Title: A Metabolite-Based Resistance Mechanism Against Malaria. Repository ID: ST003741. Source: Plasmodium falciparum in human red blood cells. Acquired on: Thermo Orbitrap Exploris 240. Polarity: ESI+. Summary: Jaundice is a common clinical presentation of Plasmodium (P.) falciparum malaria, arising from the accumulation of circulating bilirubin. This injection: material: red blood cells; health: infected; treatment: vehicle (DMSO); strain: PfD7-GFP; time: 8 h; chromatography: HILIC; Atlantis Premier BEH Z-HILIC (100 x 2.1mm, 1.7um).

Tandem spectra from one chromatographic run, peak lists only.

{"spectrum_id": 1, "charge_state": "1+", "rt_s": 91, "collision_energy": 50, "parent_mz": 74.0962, "mz": [46.0651,74.0963], "abundance": [0.118,1.000]}

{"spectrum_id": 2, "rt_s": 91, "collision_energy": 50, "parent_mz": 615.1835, "mz": [467.1080,481.1255,482.1319,495.1426,496.1498,497.1552,498.1493,556.1697,557.1620,615.1826], "abundance": [0.054,0.101,0.144,0.098,0.527,0.795,0.200,0.696,0.174,1.000]}

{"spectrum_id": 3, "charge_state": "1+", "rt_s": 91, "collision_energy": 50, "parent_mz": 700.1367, "mz": [433.1205,498.1465,537.1150,610.1438], "abundance": [0.459,1.000,0.499,0.905]}

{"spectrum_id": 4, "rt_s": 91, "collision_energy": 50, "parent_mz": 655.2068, "mz": [121.8927,170.2869], "abundance": [1.000,0.917]}

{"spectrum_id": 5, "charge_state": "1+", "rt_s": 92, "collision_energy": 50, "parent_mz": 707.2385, "mz": [77.8845,133.9695,467.7505,557.1672,616.1764], "abundance": [0.459,0.369,0.386,0.418,1.000]}

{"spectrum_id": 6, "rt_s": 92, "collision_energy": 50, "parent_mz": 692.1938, "mz": [104.0009,460.8280,466.1100,480.1208,481.1319,495.1465,496.1540,555.1669,614.1805], "abundance": [0.035,0.036,0.058,0.079,0.150,0.514,0.648,0.852,1.000]}

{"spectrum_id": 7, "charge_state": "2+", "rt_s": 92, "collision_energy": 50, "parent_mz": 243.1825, "mz": [62.0601,67.6845,81.0699,81.1200,92.3077,102.0911,115.6207,123.1171,302.1962,412.5795], "abundance": [0.168,0.075,0.260,0.082,0.075,1.000,0.077,0.262,0.173,0.098]}

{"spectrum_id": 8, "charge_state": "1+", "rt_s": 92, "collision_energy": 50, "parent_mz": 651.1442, "mz": [293.1819,483.1273,496.1328,497.1452,498.1507,542.1362,555.1519,557.1657,615.1648,651.1434], "abundance": [0.190,0.510,0.244,0.701,0.406,0.276,0.237,0.395,1.000,0.219]}

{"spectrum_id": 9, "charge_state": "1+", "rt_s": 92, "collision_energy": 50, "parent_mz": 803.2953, "mz": [162.9303,225.8557,268.9336,376.8758,483.1275,497.1440,498.1479,557.1622,616.1769,617.1818], "abundance": [0.113,0.107,0.104,0.109,0.137,0.304,0.613,0.596,1.000,0.219]}

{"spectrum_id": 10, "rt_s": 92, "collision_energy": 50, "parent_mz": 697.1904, "mz": [498.1450,499.1503,500.1533,501.1578,557.1658,558.1636,559.1688,560.1718,617.1798,619.1830], "abundance": [0.743,0.946,0.447,0.355,0.288,0.892,0.213,0.438,1.000,0.989]}

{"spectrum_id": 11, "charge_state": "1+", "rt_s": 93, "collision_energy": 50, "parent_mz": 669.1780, "mz": [90.9132,171.2164,497.1494,498.1480,557.1595,616.1734], "abundance": [0.154,0.165,0.267,0.502,0.853,1.000]}

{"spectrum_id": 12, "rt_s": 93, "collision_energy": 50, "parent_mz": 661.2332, "mz": [225.7931,483.1259,485.1447,497.1401,498.1495,499.1555,544.1543,557.1640,616.1750,617.1788], "abundance": [0.357,0.654,0.773,0.495,1.000,0.347,0.643,0.680,0.413,0.532]}

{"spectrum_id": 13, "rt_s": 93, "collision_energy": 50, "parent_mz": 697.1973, "mz": [484.1279,498.1460,499.1531,500.1521,501.1587,558.1657,560.1722,616.1742,617.1774,619.1836], "abundance": [0.203,0.621,0.775,0.394,0.218,0.787,0.408,0.154,1.000,0.722]}

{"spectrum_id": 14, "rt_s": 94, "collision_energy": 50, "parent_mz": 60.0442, "mz": [42.0338,43.0178,60.0443], "abundance": [0.013,0.364,1.000]}

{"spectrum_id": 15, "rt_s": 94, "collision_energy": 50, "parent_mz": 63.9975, "mz": [44.0157,46.9950,63.9978], "abundance": [0.583,0.972,1.000]}

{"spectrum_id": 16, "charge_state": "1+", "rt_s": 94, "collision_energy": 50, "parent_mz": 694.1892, "mz": [468.1017,482.1184,483.1263,496.1358,497.1417,498.1495,557.1624,616.1754,657.1995], "abundance": [0.026,0.042,0.112,0.020,0.307,0.484,0.612,1.000,0.025]}

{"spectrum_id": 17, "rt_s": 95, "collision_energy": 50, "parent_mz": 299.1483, "mz": [145.2875], "abundance": [1.000]}

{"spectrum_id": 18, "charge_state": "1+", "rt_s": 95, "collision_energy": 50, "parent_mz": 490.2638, "mz": [88.0883,102.0914,188.8036,460.7458,473.3483], "abundance": [0.289,1.000,0.326,0.361,0.431]}

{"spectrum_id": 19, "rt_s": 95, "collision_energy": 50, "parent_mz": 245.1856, "mz": [63.5035,84.2465,105.1958,134.5294,227.0848,228.4297], "abundance": [0.520,0.532,0.532,0.554,1.000,0.695]}

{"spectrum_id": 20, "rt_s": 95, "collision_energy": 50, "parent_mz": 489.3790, "mz": [300.1931,317.2244,455.3293,472.3529,489.3803], "abundance": [0.080,0.098,0.178,0.154,1.000]}

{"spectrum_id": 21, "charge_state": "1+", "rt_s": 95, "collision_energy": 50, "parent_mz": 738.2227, "mz": [94.2785,191.6478,255.4791,486.7919], "abundance": [0.810,0.864,0.958,1.000]}

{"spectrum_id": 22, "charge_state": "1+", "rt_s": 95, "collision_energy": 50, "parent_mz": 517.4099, "mz": [73.9973,155.0739,483.3574,500.3851,517.4130], "abundance": [0.125,0.105,0.179,0.128,1.000]}

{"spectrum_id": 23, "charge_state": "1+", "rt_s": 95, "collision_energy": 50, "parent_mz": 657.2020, "mz": [121.4126,616.1756], "abundance": [0.447,1.000]}

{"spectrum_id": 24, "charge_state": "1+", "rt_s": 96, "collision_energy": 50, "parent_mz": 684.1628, "mz": [498.1508,521.1389,535.1554,550.1791,562.1639,579.1471,594.1694,612.1788,638.1620,656.1740], "abundance": [0.163,1.000,0.055,0.113,0.060,0.124,0.533,0.232,0.097,0.219]}

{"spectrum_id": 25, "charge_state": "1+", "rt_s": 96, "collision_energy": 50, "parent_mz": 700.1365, "mz": [283.3302,357.2415,362.4352,537.1168,610.1376], "abundance": [0.518,0.521,0.529,1.000,0.709]}

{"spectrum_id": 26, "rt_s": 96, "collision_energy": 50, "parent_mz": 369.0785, "mz": [60.4032,68.7572,84.6628,209.8115,261.0211,274.0500], "abundance": [0.537,0.569,0.601,0.583,1.000,0.558]}

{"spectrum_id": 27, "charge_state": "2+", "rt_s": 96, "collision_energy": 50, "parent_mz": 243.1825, "mz": [58.0650,62.0599,81.0696,84.0803,102.0911,123.1166,128.1071,243.1831,302.1955,424.3059], "abundance": [0.044,0.147,0.163,0.088,1.000,0.263,0.038,0.104,0.196,0.040]}

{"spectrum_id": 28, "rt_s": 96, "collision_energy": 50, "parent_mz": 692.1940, "mz": [495.1458,496.1547,555.1687,614.1794], "abundance": [0.408,0.374,0.754,1.000]}

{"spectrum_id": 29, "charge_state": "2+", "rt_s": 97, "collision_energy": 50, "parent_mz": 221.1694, "mz": [58.0650,81.0698,102.0912,103.0755,104.8544,123.1171,140.1421,208.6672,221.1689,258.1703], "abundance": [1.000,0.220,0.816,0.188,0.183,0.557,0.195,0.171,0.272,0.297]}

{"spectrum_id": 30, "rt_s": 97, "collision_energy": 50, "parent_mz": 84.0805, "mz": [42.0338,84.0813], "abundance": [1.000,0.145]}

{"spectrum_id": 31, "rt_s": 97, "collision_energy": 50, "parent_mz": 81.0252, "mz": [42.0337,48.9907,54.0337,61.0107,63.0063,64.0142,64.9859,65.9934], "abundance": [0.140,0.038,0.024,0.025,0.488,0.121,0.040,1.000]}

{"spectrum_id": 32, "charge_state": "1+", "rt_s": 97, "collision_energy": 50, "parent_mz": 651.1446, "mz": [482.1177,483.1289,496.1385,497.1447,498.1508,541.1376,542.1385,557.1576,615.1663,651.1429], "abundance": [0.332,0.439,0.204,0.429,0.463,0.245,0.219,0.476,1.000,0.256]}

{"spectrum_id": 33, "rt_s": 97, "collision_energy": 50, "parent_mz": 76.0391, "mz": [41.0279,45.0209,45.6908,49.6204,54.3274,55.2542,76.0394], "abundance": [0.271,0.258,0.247,0.304,0.326,0.285,1.000]}

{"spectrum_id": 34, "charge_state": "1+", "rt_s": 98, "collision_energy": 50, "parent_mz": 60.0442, "mz": [43.0179,44.0130,44.0211], "abundance": [0.255,0.266,1.000]}

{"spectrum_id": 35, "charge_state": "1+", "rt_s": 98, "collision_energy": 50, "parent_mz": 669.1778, "mz": [123.1312,137.0858,497.1492,498.1493,557.1647,616.1774], "abundance": [0.394,0.362,0.434,0.802,0.586,1.000]}

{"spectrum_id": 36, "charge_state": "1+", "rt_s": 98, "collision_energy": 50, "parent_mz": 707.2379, "mz": [111.0029,267.7962,269.9004,530.1898,557.1670,558.1666,600.1462,616.1656,618.4541,669.7761], "abundance": [0.758,0.749,0.985,0.875,0.783,0.854,1.000,0.901,0.839,0.821]}

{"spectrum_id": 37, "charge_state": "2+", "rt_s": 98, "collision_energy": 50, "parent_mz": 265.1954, "mz": [67.1840,81.0699,102.0915,123.1168,146.1178,270.5917,480.7691], "abundance": [0.221,0.276,1.000,0.446,0.348,0.228,0.257]}

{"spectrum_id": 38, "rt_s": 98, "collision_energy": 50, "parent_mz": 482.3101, "mz": [57.0699,84.0809,89.0595,104.1071,237.8737,248.1483,366.8652,382.2215,482.3103], "abundance": [0.550,0.493,0.617,0.540,0.328,0.392,0.327,0.616,1.000]}

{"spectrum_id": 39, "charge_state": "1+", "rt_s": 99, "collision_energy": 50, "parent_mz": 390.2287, "mz": [52.9446,102.0915,103.0951,124.1200,126.0750], "abundance": [0.230,1.000,0.243,0.242,0.280]}

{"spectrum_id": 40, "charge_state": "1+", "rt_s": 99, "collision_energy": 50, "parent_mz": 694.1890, "mz": [468.1046,482.1197,483.1260,496.1380,497.1414,498.0565,498.1495,557.0505,557.1624,616.1760], "abundance": [0.044,0.051,0.144,0.036,0.389,0.029,0.601,0.023,0.725,1.000]}

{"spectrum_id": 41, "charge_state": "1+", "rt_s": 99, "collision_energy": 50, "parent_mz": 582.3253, "mz": [97.9778,102.0912,118.9531,269.0079], "abundance": [0.224,1.000,0.250,0.250]}

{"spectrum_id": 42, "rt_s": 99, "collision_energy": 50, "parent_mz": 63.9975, "mz": [49.9428,51.8233,61.0403], "abundance": [0.855,1.000,0.857]}

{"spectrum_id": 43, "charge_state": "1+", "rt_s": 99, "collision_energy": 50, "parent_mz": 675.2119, "mz": [93.6541,155.7950,211.7039,498.1440,558.1644,617.1816], "abundance": [0.367,0.393,0.383,0.441,1.000,0.790]}

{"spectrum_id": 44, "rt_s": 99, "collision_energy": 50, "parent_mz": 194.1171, "mz": [58.0651,61.9824,84.9655,135.0442,194.1181], "abundance": [0.270,0.197,0.241,1.000,0.573]}

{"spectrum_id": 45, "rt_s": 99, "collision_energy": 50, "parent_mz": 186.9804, "mz": [42.9538,58.4168,76.4467,82.7425,87.5599,104.5496,174.2352], "abundance": [0.720,0.778,0.684,0.702,0.829,1.000,0.788]}

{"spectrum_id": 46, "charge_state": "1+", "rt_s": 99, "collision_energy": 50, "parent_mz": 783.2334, "mz": [93.0586,250.0604,450.9892,482.1059,483.1254,496.1461,497.1405,498.1493,557.1626,616.1771], "abundance": [0.049,0.058,0.059,0.060,0.144,0.056,0.366,0.591,0.813,1.000]}

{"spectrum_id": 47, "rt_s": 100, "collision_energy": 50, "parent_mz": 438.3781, "mz": [63.2757,89.0593,171.1680,224.6195,234.4923], "abundance": [0.597,1.000,0.578,0.649,0.602]}

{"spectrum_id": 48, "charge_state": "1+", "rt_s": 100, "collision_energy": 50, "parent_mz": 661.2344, "mz": [483.1267,484.1344,485.1397,497.1437,498.1522,544.1553,557.1606,615.1753,616.1790,617.1797], "abundance": [0.318,0.377,0.720,0.501,0.751,0.625,1.000,0.274,0.641,0.434]}

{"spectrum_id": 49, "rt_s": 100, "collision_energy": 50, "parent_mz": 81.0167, "mz": [42.0337,63.0063,64.0142,65.9934,81.0169], "abundance": [0.028,0.110,0.028,0.235,1.000]}

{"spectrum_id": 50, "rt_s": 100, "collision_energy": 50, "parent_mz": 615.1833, "mz": [467.1065,481.1239,482.1323,495.1447,496.1497,497.1555,498.1488,556.1702,557.1616,615.1830], "abundance": [0.065,0.095,0.124,0.095,0.516,0.792,0.192,0.733,0.209,1.000]}

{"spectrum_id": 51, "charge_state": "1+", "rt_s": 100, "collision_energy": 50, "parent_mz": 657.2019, "mz": [74.0580,111.0667,205.9921,288.0069,616.1747], "abundance": [0.508,0.500,0.610,0.551,1.000]}

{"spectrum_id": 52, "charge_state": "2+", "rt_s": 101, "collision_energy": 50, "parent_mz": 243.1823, "mz": [62.0601,81.0697,84.0807,95.0861,102.0912,123.1168,128.1070,243.1833,302.1960,424.3025], "abundance": [0.178,0.191,0.108,0.038,1.000,0.286,0.053,0.106,0.259,0.046]}

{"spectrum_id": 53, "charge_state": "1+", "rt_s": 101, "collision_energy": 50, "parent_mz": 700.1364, "mz": [225.1991,327.7625,419.1224,610.1478], "abundance": [0.818,0.661,0.889,1.000]}

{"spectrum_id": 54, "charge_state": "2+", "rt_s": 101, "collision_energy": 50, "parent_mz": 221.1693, "mz": [57.0697,58.0650,62.0602,81.0698,84.0813,102.0911,118.9929,123.1170,221.1698,258.1713], "abundance": [0.130,0.875,0.302,0.323,0.132,1.000,0.131,0.589,0.338,0.472]}

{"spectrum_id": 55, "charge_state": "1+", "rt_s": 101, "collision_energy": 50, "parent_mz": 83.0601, "mz": [42.0338,83.0603], "abundance": [1.000,0.184]}

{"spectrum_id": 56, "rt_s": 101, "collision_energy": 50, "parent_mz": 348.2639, "mz": [89.8701,102.0917,134.0970,136.0611,157.8383,348.2670], "abundance": [0.097,0.153,0.108,0.125,0.091,1.000]}

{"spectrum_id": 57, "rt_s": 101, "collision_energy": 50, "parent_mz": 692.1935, "mz": [339.1606,496.1504,498.1508,555.1704,614.1808,616.1730,657.0468,665.6591], "abundance": [0.433,0.752,0.489,0.741,1.000,0.458,0.387,0.341]}

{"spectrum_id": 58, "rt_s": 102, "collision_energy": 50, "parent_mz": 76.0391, "mz": [42.5777,50.3597,59.1407,59.6777,60.7681,76.0394], "abundance": [0.417,0.339,0.391,0.347,0.393,1.000]}

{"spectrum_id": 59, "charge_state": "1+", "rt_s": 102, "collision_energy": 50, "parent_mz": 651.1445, "mz": [482.1193,483.1299,497.1414,498.1530,541.1313,542.1389,557.1672,615.1683,616.1727,651.1426], "abundance": [0.267,0.396,0.496,0.339,0.236,0.264,0.386,1.000,0.205,0.235]}

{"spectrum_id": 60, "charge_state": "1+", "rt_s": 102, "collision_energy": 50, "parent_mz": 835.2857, "mz": [249.1230,396.7255,448.2183,468.1060,483.1264,497.1424,498.1496,557.1635,616.1755,640.4652], "abundance": [0.043,0.046,0.052,0.040,0.162,0.448,0.634,0.745,1.000,0.040]}

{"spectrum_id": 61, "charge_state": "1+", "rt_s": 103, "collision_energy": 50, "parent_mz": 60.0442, "mz": [42.0337,43.0178,60.0443], "abundance": [0.012,0.358,1.000]}

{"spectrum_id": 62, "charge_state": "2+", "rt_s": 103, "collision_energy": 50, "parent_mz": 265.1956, "mz": [62.0600,81.0697,91.9455,102.0914,123.1166,123.3096,146.1180,232.9315,246.9322,346.2201], "abundance": [0.221,0.305,0.188,1.000,0.304,0.182,0.287,0.182,0.173,0.237]}

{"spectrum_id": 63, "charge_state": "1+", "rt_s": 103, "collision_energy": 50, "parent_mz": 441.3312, "mz": [102.0917,173.8481,285.2136,418.7505,441.3336], "abundance": [1.000,0.295,0.329,0.315,0.405]}

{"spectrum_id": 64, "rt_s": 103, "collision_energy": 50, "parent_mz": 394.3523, "mz": [71.0293,74.0572,117.8356,241.2433], "abundance": [0.879,0.929,0.896,1.000]}

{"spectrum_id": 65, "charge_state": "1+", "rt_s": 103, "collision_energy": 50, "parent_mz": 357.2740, "mz": [83.7235,93.6444,117.4949,124.9954,130.6121,135.3870,154.0288,200.6550], "abundance": [0.954,0.936,0.945,0.846,0.906,0.981,0.867,1.000]}

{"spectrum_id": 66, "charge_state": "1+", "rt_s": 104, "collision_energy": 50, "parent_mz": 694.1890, "mz": [102.1057,483.1272,485.1584,497.1421,498.1492,557.1619,616.1748], "abundance": [0.023,0.100,0.028,0.474,0.575,0.788,1.000]}

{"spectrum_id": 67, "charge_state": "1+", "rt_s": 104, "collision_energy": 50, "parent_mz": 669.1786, "mz": [159.9677,497.1441,498.1453,557.1637,616.1786], "abundance": [0.288,0.319,0.320,0.492,1.000]}

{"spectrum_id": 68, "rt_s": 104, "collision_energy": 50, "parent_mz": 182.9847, "mz": [76.6118,137.6676], "abundance": [1.000,0.890]}

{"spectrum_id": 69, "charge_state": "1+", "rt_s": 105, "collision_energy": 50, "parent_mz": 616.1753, "mz": [467.0933,468.1020,481.1078,482.1177,483.1258,496.1335,497.1414,498.1493,557.1623,616.1754], "abundance": [0.015,0.037,0.020,0.056,0.111,0.025,0.363,0.610,0.696,1.000]}

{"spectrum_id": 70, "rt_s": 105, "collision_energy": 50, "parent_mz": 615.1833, "mz": [481.1242,482.1313,483.1296,495.1466,496.1492,497.1553,498.1505,556.1700,557.1611,615.1834], "abundance": [0.107,0.135,0.064,0.092,0.590,0.831,0.225,0.756,0.177,1.000]}

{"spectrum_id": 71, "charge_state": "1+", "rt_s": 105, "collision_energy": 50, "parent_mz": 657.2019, "mz": [165.0854,557.1674,563.8313,616.1727], "abundance": [0.374,0.501,0.389,1.000]}

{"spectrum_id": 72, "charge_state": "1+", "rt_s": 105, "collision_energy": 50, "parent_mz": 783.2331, "mz": [468.1041,469.1133,482.1198,483.1277,497.1421,498.0559,498.1497,557.1628,557.2758,616.1755], "abundance": [0.027,0.022,0.046,0.127,0.371,0.026,0.635,0.819,0.023,1.000]}

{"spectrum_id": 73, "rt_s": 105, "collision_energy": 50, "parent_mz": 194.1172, "mz": [107.0490,135.0443,136.1353,159.9531,194.1185], "abundance": [0.380,1.000,0.245,0.319,0.729]}

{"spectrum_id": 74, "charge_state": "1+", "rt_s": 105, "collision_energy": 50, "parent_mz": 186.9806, "mz": [43.7345,84.2362,90.8010,108.8184,119.9756,158.3363], "abundance": [0.637,0.515,0.580,0.580,1.000,0.589]}

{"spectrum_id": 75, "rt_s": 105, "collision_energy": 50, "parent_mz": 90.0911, "mz": [42.5224,44.0494,72.0809,90.0914], "abundance": [0.123,1.000,0.326,0.390]}

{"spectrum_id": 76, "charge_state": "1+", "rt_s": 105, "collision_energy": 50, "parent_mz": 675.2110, "mz": [77.2929,99.2422,499.1559,617.1846], "abundance": [0.561,0.549,0.708,1.000]}

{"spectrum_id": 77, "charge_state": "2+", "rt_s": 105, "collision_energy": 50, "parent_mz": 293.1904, "mz": [162.6816,170.5253,181.2134], "abundance": [0.915,0.904,1.000]}

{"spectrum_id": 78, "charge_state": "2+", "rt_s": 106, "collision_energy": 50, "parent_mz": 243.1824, "mz": [58.0650,62.0600,81.0698,84.0808,95.0853,102.0912,123.1167,243.1829,302.1957,424.3060], "abundance": [0.042,0.140,0.199,0.082,0.046,1.000,0.278,0.114,0.238,0.035]}

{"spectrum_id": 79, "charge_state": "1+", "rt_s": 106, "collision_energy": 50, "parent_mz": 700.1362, "mz": [73.9740,243.8958,315.1486,485.5656], "abundance": [0.952,0.987,0.998,1.000]}

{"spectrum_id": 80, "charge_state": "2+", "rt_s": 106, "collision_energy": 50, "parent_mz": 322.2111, "mz": [102.0911,153.2598,241.7027,306.5446,388.0715,467.8568], "abundance": [1.000,0.483,0.484,0.392,0.485,0.432]}

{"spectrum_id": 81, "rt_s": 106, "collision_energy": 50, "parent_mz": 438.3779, "mz": [89.0597,191.0305,430.7755], "abundance": [1.000,0.644,0.604]}

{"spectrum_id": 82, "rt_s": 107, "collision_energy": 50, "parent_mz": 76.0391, "mz": [76.0394], "abundance": [1.000]}

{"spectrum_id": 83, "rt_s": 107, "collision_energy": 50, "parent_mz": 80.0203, "mz": [42.0338,62.0102,62.0140,63.9977,64.9972,65.0011,80.0203], "abundance": [0.229,0.300,0.630,0.699,0.410,0.432,1.000]}

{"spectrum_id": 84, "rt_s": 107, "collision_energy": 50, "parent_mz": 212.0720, "mz": [58.0650,106.0651,122.0599,150.0547], "abundance": [0.383,0.170,0.261,1.000]}

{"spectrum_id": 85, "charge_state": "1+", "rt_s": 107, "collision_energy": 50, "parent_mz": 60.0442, "mz": [42.0337,43.0178,60.0443], "abundance": [0.012,0.371,1.000]}

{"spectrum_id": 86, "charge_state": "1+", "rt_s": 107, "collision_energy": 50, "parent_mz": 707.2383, "mz": [75.2000,109.4959,144.2288,165.5300,183.6201,192.5355,257.5211,617.1741], "abundance": [0.579,0.611,0.800,0.704,0.715,0.605,0.589,1.000]}

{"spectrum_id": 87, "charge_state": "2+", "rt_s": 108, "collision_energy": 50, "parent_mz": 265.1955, "mz": [68.2054,81.0701,102.0912,123.1170,145.4705,226.6240,244.5508,346.2178], "abundance": [0.180,0.265,1.000,0.347,0.194,0.196,0.171,0.214]}

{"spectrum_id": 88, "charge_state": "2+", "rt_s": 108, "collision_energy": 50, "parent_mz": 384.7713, "mz": [84.5630,102.0916,180.8534,183.5278,228.4275,542.5765], "abundance": [0.367,1.000,0.328,0.334,0.442,0.337]}

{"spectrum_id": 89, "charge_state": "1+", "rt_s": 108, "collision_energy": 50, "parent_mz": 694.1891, "mz": [353.7720,468.1084,482.1170,483.1277,497.1397,498.1505,557.1627,557.2632,616.1757,617.8075], "abundance": [0.041,0.044,0.079,0.111,0.436,0.720,0.834,0.069,1.000,0.042]}

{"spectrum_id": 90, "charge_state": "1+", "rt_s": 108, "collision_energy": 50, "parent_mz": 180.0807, "mz": [55.0544,61.0018,73.0779,87.0264,180.0814], "abundance": [0.381,0.526,0.649,1.000,0.429]}

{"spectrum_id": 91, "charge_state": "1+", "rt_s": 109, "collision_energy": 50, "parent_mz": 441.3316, "mz": [50.4831,51.8103,53.0736,67.8372,82.6257,89.1803,102.0911,106.6250,136.0724,145.6580], "abundance": [0.156,0.166,0.164,0.153,0.159,0.164,1.000,0.183,0.153,0.154]}

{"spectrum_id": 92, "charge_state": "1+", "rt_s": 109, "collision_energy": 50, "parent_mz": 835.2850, "mz": [497.1460,498.1501,557.1619,616.1738,685.3522], "abundance": [0.433,0.731,1.000,0.817,0.186]}

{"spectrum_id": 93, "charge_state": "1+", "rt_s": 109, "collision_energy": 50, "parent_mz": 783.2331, "mz": [468.1043,482.1199,483.1258,497.1418,498.1493,557.1622,616.1754], "abundance": [0.023,0.045,0.130,0.378,0.577,0.793,1.000]}

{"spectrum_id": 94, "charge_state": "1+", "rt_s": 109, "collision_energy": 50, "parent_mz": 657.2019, "mz": [74.0958,127.0879,201.8357,279.1518,343.3773,384.6857,407.4872,557.1646], "abundance": [0.789,0.759,0.647,0.742,0.692,0.653,0.676,1.000]}

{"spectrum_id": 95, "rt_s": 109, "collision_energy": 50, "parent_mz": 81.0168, "mz": [43.9509,46.0630,63.0065,64.0144,65.9935,81.0169], "abundance": [0.016,0.018,0.088,0.033,0.256,1.000]}

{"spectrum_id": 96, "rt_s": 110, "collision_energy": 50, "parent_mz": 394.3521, "mz": [73.3432,105.3463,118.9549,123.7879,133.6304,175.5984], "abundance": [0.897,0.879,0.960,0.940,0.992,1.000]}

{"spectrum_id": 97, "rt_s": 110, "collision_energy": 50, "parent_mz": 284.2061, "mz": [51.1866,89.0143,109.9627,115.7703,121.8130,137.8634,276.4016], "abundance": [0.885,0.950,0.907,0.988,1.000,0.874,0.912]}

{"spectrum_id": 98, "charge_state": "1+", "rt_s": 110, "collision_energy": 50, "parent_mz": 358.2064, "mz": [55.8772,113.9705], "abundance": [1.000,0.883]}

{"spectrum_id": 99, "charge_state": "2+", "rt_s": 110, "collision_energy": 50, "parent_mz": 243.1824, "mz": [62.0600,81.0697,84.0808,95.0852,102.0912,123.1167,128.1072,243.1828,302.1959,424.3062], "abundance": [0.151,0.162,0.078,0.036,1.000,0.240,0.028,0.116,0.185,0.058]}

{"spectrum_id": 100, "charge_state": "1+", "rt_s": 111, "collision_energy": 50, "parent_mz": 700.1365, "mz": [97.9276,112.6467,220.2404,239.7214], "abundance": [0.692,1.000,0.812,0.727]}

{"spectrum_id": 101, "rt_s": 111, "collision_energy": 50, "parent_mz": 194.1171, "mz": [87.9625,135.0439,147.0397,194.1175], "abundance": [0.200,1.000,0.192,0.567]}

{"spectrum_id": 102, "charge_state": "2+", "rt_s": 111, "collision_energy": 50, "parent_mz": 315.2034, "mz": [85.1503,94.5487,96.4512,102.0915], "abundance": [0.369,0.442,0.380,1.000]}

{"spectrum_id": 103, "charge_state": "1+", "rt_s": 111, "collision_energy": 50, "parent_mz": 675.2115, "mz": [94.4962,94.5076,157.3734,170.5588,298.9033,558.1669], "abundance": [0.869,0.905,1.000,0.816,0.871,0.966]}

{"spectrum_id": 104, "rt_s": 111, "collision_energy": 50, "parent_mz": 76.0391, "mz": [70.1035,76.0393], "abundance": [0.299,1.000]}

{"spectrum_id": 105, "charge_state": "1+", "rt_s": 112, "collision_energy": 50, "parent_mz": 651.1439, "mz": [482.1194,483.1258,497.1442,498.1506,541.1317,542.1358,557.1684,592.1343,615.1683,651.1478], "abundance": [0.285,0.400,0.398,0.552,0.241,0.278,0.433,0.319,1.000,0.303]}

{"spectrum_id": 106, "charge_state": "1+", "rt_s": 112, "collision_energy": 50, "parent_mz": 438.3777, "mz": [71.0854,89.0599,105.0087,389.7243], "abundance": [0.855,1.000,0.765,0.801]}

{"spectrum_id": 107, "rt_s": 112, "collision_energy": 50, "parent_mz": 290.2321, "mz": [57.6893,61.3946,78.3085,78.9100,146.1176], "abundance": [0.697,0.568,0.547,0.573,1.000]}

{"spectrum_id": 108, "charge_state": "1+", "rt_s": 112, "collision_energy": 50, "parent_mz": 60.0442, "mz": [42.0337,43.0178,60.0443], "abundance": [0.014,0.356,1.000]}

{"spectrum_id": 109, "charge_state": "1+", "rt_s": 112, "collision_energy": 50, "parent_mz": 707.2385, "mz": [83.5545,86.0160,139.1194,617.1804], "abundance": [0.579,0.639,0.594,1.000]}

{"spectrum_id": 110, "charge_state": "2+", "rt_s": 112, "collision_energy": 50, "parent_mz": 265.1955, "mz": [61.2568,77.5858,102.0911,123.1166,146.1172,176.0750,281.3979,302.0897,346.2223,487.0313], "abundance": [0.205,0.234,1.000,0.418,0.364,0.203,0.256,0.228,0.234,0.205]}

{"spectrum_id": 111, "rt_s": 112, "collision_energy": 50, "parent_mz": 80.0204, "mz": [42.0339,48.9353,62.0101,62.0140,63.9978,64.9971,65.0010,75.9239,80.0203], "abundance": [0.227,0.228,0.320,0.545,0.738,0.303,0.418,0.227,1.000]}

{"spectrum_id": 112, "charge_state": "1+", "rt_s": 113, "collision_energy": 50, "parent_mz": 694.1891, "mz": [116.0025,208.9658,483.1269,497.1405,498.1464,557.1639,616.1755], "abundance": [0.055,0.056,0.090,0.412,0.676,0.775,1.000]}

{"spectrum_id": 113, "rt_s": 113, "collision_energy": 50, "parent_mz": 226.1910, "mz": [101.0685,181.9674,202.9978,226.1914], "abundance": [0.382,0.367,0.423,1.000]}

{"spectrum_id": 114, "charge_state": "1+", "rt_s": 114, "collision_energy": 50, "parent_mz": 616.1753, "mz": [467.0945,468.1026,481.1078,482.1178,483.1258,496.1335,497.1414,498.1493,557.1624,616.1753], "abundance": [0.019,0.046,0.019,0.062,0.118,0.032,0.397,0.590,0.653,1.000]}

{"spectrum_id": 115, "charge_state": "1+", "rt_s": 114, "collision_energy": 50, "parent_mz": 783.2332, "mz": [468.1038,482.1180,483.1265,497.1421,498.1496,557.0513,557.1627,616.1758], "abundance": [0.038,0.046,0.131,0.344,0.591,0.022,0.862,1.000]}

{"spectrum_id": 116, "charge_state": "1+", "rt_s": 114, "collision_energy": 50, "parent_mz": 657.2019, "mz": [87.9693,197.9015,241.0410,285.9007], "abundance": [0.880,0.785,1.000,0.876]}

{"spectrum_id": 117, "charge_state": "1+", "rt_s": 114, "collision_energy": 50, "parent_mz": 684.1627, "mz": [497.1458,498.1510,521.1382,550.1769,579.1449,592.1678,594.1713,612.1801,638.1623,656.1658], "abundance": [0.114,0.261,1.000,0.108,0.135,0.083,0.488,0.193,0.128,0.146]}

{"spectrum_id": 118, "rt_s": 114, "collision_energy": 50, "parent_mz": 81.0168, "mz": [42.0338,43.0148,63.0065,65.9935,81.0169], "abundance": [0.036,0.022,0.108,0.216,1.000]}
